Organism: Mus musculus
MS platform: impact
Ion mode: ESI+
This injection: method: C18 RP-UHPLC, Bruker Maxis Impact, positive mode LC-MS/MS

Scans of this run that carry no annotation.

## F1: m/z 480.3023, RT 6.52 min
-----
* 81.068(3)
* 83.085(3)
* 93.067(3)
* 95.082(3)
* 97.096(4)
* 109.098(5)
* 111.114(3)
* 121.100(6)
* 135.115(6)
* 149.095(5)
* 247.237(4)
* 265.249(4)
* 308.292(10)
* 339.286(100)
* 340.287(38)
* 341.299(3)
-----

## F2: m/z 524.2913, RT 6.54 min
-----
* 81.069(3)
* 88.040(5)
* 95.085(4)
* 97.102(3)
* 98.983(13)
* 106.041(3)
* 109.098(3)
* 123.116(2)
* 135.113(4)
* 149.129(2)
* 155.008(7)
* 173.018(18)
* 184.070(11)
* 265.251(7)
* 306.279(2)
* 335.186(2)
* 339.284(100)
* 340.288(26)
* 341.293(4)
* 352.279(15)
* 353.193(2)
* 353.280(5)
-----

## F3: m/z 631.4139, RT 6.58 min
-----
* 317.175(17)
* 318.175(2)
* 319.220(1)
* 333.173(1)
* 335.185(100)
* 336.190(18)
* 337.181(2)
* 337.234(2)
* 339.177(1)
* 351.166(2)
* 353.195(89)
* 354.199(21)
* 355.201(3)
* 371.209(5)
* 595.394(2)
* 596.398(2)
-----

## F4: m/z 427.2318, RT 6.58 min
-----
* 149.095(12)
* 317.172(20)
* 318.178(10)
* 333.130(4)
* 333.153(4)
* 335.185(100)
* 336.189(27)
* 353.196(59)
* 354.196(13)
-----

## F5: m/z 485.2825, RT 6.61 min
-----
* 95.085(5)
* 98.982(6)
* 155.008(12)
* 173.018(8)
* 247.054(4)
* 257.244(3)
* 313.269(100)
* 314.274(17)
* 315.279(3)
* 340.283(2)
* 341.292(5)
* 383.145(3)
* 401.167(4)
* 419.172(33)
* 420.182(3)
* 437.185(25)
* 438.182(4)
* 442.188(3)
* 483.331(3)
-----

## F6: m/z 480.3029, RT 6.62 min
-----
* 83.085(2)
* 95.084(1)
* 97.099(2)
* 98.983(1)
* 107.085(2)
* 109.101(2)
* 121.101(2)
* 135.115(2)
* 149.130(2)
* 155.008(5)
* 173.018(3)
* 216.059(2)
* 265.249(3)
* 308.292(16)
* 309.293(4)
* 313.268(2)
* 339.285(100)
* 340.288(25)
* 341.292(3)
-----

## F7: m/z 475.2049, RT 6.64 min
-----
* 81.069(6)
* 97.098(5)
* 154.943(4)
* 172.948(6)
* 205.120(7)
* 261.181(4)
* 265.251(4)
* 308.292(27)
* 339.287(100)
* 473.186(4)
* 475.206(24)
-----

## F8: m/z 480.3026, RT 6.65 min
-----
* 81.070(2)
* 83.091(3)
* 95.085(4)
* 98.983(4)
* 109.100(5)
* 121.099(5)
* 123.117(2)
* 129.053(2)
* 135.114(2)
* 142.022(2)
* 149.129(2)
* 155.008(3)
* 173.018(2)
* 216.061(4)
* 247.236(2)
* 261.181(2)
* 265.252(3)
* 308.289(21)
* 309.292(7)
* 339.285(100)
* 340.288(35)
* 341.295(2)
-----

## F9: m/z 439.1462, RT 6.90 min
-----
* 208.076(6)
* 232.078(4)
* 337.171(9)
* 369.194(5)
* 383.072(5)
* 396.093(9)
* 423.116(5)
* 424.124(4)
* 437.229(11)
* 439.147(100)
-----

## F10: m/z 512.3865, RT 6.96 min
-----
* 102.091(11)
* 123.116(14)
* 255.229(37)
* 256.232(4)
* 261.025(3)
* 272.260(3)
* 279.043(3)
* 312.286(100)
* 313.289(25)
* 338.298(7)
* 339.301(3)
* 512.389(22)
-----

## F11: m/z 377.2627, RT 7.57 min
-----
* 81.071(7)
* 84.012(3)
* 95.084(9)
* 105.068(5)
* 112.026(18)
* 112.988(5)
* 131.001(30)
* 149.010(49)
* 149.134(3)
* 150.013(6)
* 167.021(20)
* 206.120(4)
* 223.044(8)
* 263.236(6)
* 319.191(17)
* 320.195(10)
* 337.201(74)
* 338.206(46)
* 339.206(6)
* 355.211(14)
* 356.214(6)
* 377.263(100)
-----

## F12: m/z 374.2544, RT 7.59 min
-----
* 93.068(4)
* 95.085(8)
* 107.084(3)
* 109.100(4)
* 112.027(14)
* 121.029(3)
* 121.102(3)
* 130.999(25)
* 135.117(3)
* 149.010(31)
* 167.021(18)
* 171.014(3)
* 206.120(6)
* 223.046(11)
* 245.225(5)
* 263.233(6)
* 264.234(4)
* 319.190(21)
* 337.202(100)
* 338.205(21)
* 355.215(14)
* 356.217(5)
-----

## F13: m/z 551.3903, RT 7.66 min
-----
* 95.085(6)
* 123.115(4)
* 131.000(18)
* 137.128(3)
* 149.010(24)
* 167.021(12)
* 197.117(33)
* 206.122(32)
* 223.048(6)
* 243.141(15)
* 263.234(13)
* 319.190(12)
* 320.192(5)
* 337.202(86)
* 337.270(7)
* 338.205(17)
* 339.204(3)
* 355.212(12)
* 374.254(100)
* 374.756(55)
* 375.258(14)
* 393.224(8)
-----

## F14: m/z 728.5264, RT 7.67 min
-----
* 149.010(1)
* 197.118(5)
* 206.123(4)
* 243.140(4)
* 263.233(1)
* 337.201(6)
* 337.272(1)
* 374.254(54)
* 374.756(27)
* 375.257(8)
* 375.758(1)
* 376.252(1)
* 377.263(100)
* 378.266(17)
* 379.269(1)
* 393.227(1)
-----

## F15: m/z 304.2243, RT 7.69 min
-----
* 205.109(5)
* 288.192(9)
* 289.203(11)
* 304.224(100)
-----

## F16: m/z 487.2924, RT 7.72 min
-----
* 263.044(42)
* 264.047(11)
* 317.173(3)
* 319.106(90)
* 320.112(11)
* 337.119(5)
* 375.170(100)
* 376.174(30)
* 431.228(10)
* 432.232(4)
* 485.318(3)
-----

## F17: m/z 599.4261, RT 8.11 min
-----
* 319.192(19)
* 320.203(8)
* 337.202(100)
* 338.205(28)
* 339.197(4)
* 355.215(9)
* 596.387(5)
* 597.393(8)
-----

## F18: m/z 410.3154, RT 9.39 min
-----
* 81.069(5)
* 121.101(5)
* 147.114(5)
* 150.067(13)
* 151.074(100)
* 152.078(11)
* 165.089(8)
* 177.091(7)
* 189.089(23)
* 190.092(4)
* 191.105(30)
* 192.108(8)
* 203.106(14)
* 205.121(10)
* 206.129(6)
* 217.123(6)
* 218.128(6)
* 229.122(5)
* 243.143(5)
* 273.184(5)
* 274.189(6)
* 408.297(6)
-----

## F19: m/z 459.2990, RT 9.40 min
-----
* 147.116(4)
* 159.018(4)
* 235.050(66)
* 236.056(10)
* 291.112(98)
* 292.118(16)
* 347.176(100)
* 348.181(34)
* 403.236(12)
* 457.340(4)
-----

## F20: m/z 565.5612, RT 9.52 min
-----
* 203.048(4)
* 281.296(21)
* 282.277(91)
* 283.280(24)
* 299.303(24)
* 300.306(8)
* 309.323(10)
* 310.309(100)
* 311.309(28)
* 327.334(20)
* 328.341(7)
* 365.107(9)
* 565.563(9)
-----

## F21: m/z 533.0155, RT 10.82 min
-----
* 185.041(4)
* 186.045(2)
* 203.053(13)
* 318.790(2)
* 336.803(5)
* 354.809(5)
* 363.789(2)
* 365.105(100)
* 366.108(15)
* 367.110(4)
* 381.798(11)
* 408.790(3)
* 426.796(8)
* 531.376(3)
-----

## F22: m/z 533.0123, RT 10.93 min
-----
* 185.043(6)
* 203.053(11)
* 204.050(2)
* 318.788(4)
* 336.803(2)
* 365.104(100)
* 366.108(16)
* 367.108(3)
* 381.801(5)
* 426.795(5)
* 531.393(3)
-----

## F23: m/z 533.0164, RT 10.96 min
-----
* 185.042(7)
* 203.053(12)
* 204.059(2)
* 318.789(2)
* 336.800(5)
* 343.819(2)
* 363.787(3)
* 365.105(100)
* 366.069(2)
* 366.108(17)
* 367.110(2)
* 379.808(2)
* 381.800(6)
* 415.810(3)
* 424.801(2)
* 426.800(3)
* 444.809(2)
* 489.803(2)
* 531.386(3)
-----

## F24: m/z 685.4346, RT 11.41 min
-----
* 365.106(5)
* 685.434(100)
-----

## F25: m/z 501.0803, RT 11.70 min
-----
* 185.042(17)
* 203.056(24)
* 267.045(6)
* 365.105(100)
* 366.108(22)
-----

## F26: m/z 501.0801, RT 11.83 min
-----
* 185.042(11)
* 203.054(26)
* 204.055(4)
* 267.047(4)
* 365.106(100)
* 366.110(16)
* 367.110(3)
-----

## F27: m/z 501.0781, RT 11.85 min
-----
* 158.963(9)
* 185.044(5)
* 203.052(32)
* 226.951(4)
* 267.047(6)
* 365.105(100)
* 366.108(22)
* 367.104(3)
-----

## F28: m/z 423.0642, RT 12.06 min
-----
* 185.042(21)
* 203.053(41)
* 267.044(5)
* 365.106(100)
* 366.109(12)
* 421.228(5)
-----

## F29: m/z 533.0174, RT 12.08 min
-----
* 80.950(2)
* 90.976(3)
* 185.040(4)
* 203.053(12)
* 318.796(2)
* 336.807(4)
* 365.105(100)
* 366.110(16)
* 367.110(3)
* 381.792(3)
* 426.792(2)
* 531.379(2)
-----

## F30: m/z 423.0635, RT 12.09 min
-----
* 80.947(4)
* 184.888(5)
* 185.043(14)
* 203.053(38)
* 365.106(100)
* 366.114(11)
* 367.107(3)
-----
